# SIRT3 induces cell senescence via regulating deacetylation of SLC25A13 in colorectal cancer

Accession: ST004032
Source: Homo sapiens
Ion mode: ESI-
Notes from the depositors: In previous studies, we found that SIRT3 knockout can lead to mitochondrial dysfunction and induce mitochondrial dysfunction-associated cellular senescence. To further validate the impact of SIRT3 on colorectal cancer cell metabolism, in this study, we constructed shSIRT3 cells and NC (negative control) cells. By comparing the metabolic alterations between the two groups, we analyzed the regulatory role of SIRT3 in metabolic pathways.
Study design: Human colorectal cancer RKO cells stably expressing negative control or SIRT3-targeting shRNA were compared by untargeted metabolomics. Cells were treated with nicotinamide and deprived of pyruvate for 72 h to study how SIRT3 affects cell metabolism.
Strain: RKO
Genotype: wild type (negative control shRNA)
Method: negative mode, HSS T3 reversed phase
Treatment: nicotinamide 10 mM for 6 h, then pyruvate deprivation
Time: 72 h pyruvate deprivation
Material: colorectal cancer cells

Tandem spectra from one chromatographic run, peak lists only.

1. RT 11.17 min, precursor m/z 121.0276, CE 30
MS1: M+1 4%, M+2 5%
66.0330 1
94.0280 17
108.0196 1
121.0276 100

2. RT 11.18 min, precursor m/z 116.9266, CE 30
73.0276 4
99.9239 17
100.9240 2
116.9266 100

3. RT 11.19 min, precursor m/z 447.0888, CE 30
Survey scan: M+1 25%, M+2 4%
74.0229 2
79.9554 4
93.0327 11
156.9947 46
250.1881 5
353.0469 7
447.0889 100

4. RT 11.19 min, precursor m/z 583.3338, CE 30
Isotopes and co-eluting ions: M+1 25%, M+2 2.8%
61.9866 100

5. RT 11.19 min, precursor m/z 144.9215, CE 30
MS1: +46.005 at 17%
81.0326 6
83.0483 100
84.0515 5
99.0792 8
100.9314 5
101.0588 87
102.0328 15
102.0619 5
115.9188 56
116.9190 5
118.0392 77
119.0231 5

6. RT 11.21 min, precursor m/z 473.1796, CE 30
205.1582 62
249.1848 100

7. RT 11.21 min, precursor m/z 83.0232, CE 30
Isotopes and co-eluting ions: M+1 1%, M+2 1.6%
66.9574 6
83.0232 100

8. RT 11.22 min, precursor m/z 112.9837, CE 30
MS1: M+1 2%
68.9939 100
85.0276 4
97.9293 9

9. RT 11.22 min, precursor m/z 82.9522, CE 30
66.9574 4
82.9523 100

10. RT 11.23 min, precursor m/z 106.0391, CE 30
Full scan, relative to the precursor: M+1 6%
64.0175 12
65.0127 19
65.9967 2
106.0391 100

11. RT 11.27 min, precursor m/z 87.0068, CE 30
52.9431 2
59.0120 5
87.0069 100

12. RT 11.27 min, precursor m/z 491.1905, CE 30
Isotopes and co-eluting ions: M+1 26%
78.9571 6
149.0589 100
150.0622 6
196.0365 5
295.2627 36

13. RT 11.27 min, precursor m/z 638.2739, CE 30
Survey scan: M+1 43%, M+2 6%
116.9266 100
117.9267 6

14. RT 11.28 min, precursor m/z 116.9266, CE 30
73.0276 4
99.9239 15
100.9240 2
116.9266 100

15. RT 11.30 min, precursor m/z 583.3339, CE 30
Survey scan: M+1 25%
61.9866 100

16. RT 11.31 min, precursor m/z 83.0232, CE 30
66.9574 11
83.0232 100

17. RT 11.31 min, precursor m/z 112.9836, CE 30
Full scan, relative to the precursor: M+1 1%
68.9939 100
69.0326 10
85.0275 10
97.9294 10
112.9835 7

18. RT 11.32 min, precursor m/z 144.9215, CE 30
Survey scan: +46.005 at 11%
77.0128 6
81.0328 4
83.0484 92
99.0796 15
100.9316 17
101.0589 100
102.0330 26
105.0438 6
108.9460 4
115.9188 65
116.9188 13
118.0392 86
119.0230 4

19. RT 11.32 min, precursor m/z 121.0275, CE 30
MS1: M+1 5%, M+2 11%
66.0331 1
79.0282 1
94.0279 16
108.0196 1
121.0276 100

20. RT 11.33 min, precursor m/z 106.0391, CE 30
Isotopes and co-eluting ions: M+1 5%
64.0175 11
65.0127 18
65.9967 1
106.0392 100

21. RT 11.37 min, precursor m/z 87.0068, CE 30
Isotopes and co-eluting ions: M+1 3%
54.8954 2
57.9808 2
59.0121 2
87.0069 100

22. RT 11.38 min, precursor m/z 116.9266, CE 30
73.0276 3
99.9239 15
100.9240 2
116.9266 100

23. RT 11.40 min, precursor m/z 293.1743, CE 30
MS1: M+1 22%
71.0120 8
96.9581 12
220.1454 34
221.1531 99
222.1565 10
236.1040 100
237.1077 11
293.1771 59

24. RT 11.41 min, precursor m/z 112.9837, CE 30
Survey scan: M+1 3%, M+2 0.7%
68.9939 100
69.0327 4
72.0072 5
85.0275 5
97.9293 13

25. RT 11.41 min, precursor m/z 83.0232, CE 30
66.9574 10
83.0232 100

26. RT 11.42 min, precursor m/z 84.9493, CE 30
57.9916 1
68.9544 4
84.9493 100

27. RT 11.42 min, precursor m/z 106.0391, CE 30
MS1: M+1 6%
64.0175 12
65.0127 20
106.0391 100

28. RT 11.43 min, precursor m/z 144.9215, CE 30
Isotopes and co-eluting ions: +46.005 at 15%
78.9167 4
80.9151 4
81.0326 5
81.0442 5
83.0484 93
99.0795 6
100.9316 14
101.0589 100
102.0329 23
115.9188 75
116.9194 7
118.0391 78
127.0378 5

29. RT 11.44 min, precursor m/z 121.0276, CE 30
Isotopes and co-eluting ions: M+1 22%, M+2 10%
67.0282 1
79.0282 1
93.0327 1
94.0280 17
108.0194 1
121.0276 100

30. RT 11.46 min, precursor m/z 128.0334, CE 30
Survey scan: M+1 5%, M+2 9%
82.0279 2
84.0436 1
85.0276 9
101.0223 4
128.0334 100

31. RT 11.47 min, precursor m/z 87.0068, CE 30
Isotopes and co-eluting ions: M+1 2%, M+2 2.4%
59.0121 9
87.0069 100

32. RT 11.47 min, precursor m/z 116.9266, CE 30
73.0277 3
99.9239 14
100.9240 2
116.9266 100

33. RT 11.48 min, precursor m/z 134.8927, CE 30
65.0126 1
92.0235 13
99.9238 2
106.0391 1
117.9168 1
134.8928 100

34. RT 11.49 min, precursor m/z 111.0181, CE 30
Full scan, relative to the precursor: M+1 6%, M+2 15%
59.0121 6
67.0283 2
68.0123 1
70.0282 1
111.0181 100

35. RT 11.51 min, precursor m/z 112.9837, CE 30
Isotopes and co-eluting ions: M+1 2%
68.9939 100
69.0326 8
85.0276 9
97.9294 12

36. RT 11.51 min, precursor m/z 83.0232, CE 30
66.9574 13
67.5792 6
83.0232 100

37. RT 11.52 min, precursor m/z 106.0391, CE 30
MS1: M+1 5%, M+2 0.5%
64.0175 11
65.0127 19
106.0392 100

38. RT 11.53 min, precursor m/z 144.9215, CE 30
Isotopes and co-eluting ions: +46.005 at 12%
80.9148 5
81.0325 6
83.0483 94
99.0797 5
100.9317 8
101.0588 100
102.0330 14
102.0624 4
115.9188 80
116.9191 15
118.0392 81

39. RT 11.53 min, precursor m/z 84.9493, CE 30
57.9916 1
68.9544 4
84.9493 100

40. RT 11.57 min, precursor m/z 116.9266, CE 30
73.0277 3
99.9239 14
100.9240 2
116.9266 100

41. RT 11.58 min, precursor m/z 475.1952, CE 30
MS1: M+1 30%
78.9571 11
149.0589 78
150.0628 7
196.0368 5
214.0481 6
224.0679 9
251.2003 78
277.2161 37
278.2195 100
279.2317 39

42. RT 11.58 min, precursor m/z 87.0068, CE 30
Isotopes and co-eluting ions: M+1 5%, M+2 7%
51.5549 2
51.6730 2
59.0120 5
59.4420 2
59.8061 2
69.2817 8
87.0069 100

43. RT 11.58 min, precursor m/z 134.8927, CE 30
65.0126 1
92.0235 6
99.9239 2
106.0389 1
134.8928 100

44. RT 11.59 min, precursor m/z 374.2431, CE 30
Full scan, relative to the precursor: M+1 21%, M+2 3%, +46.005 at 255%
374.1440 1
374.2433 100
374.3220 1
374.3417 1

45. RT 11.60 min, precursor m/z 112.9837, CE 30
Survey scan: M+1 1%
68.9939 100
69.0326 10
97.9293 16

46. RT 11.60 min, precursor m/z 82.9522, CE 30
66.9574 4
67.5773 2
82.9522 100

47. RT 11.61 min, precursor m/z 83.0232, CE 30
66.9574 17
83.0232 100

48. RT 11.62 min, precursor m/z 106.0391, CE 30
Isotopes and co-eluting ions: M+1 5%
64.0175 10
65.0127 16
96.8379 4
106.0391 100

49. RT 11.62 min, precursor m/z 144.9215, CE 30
78.9161 6
83.0483 92
89.1087 4
99.0798 7
100.8508 5
100.9316 27
101.0589 100
101.9249 4
102.0329 20
103.9387 5
105.0441 6
115.9188 93
116.9189 6
118.0391 86
119.0422 6
128.0328 4

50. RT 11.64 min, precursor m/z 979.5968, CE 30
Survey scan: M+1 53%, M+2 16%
224.0679 10
227.2002 100
228.2035 8
452.2764 98
453.2796 13
512.2971 11

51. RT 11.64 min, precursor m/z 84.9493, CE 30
57.9915 1
68.9545 4
84.9493 100
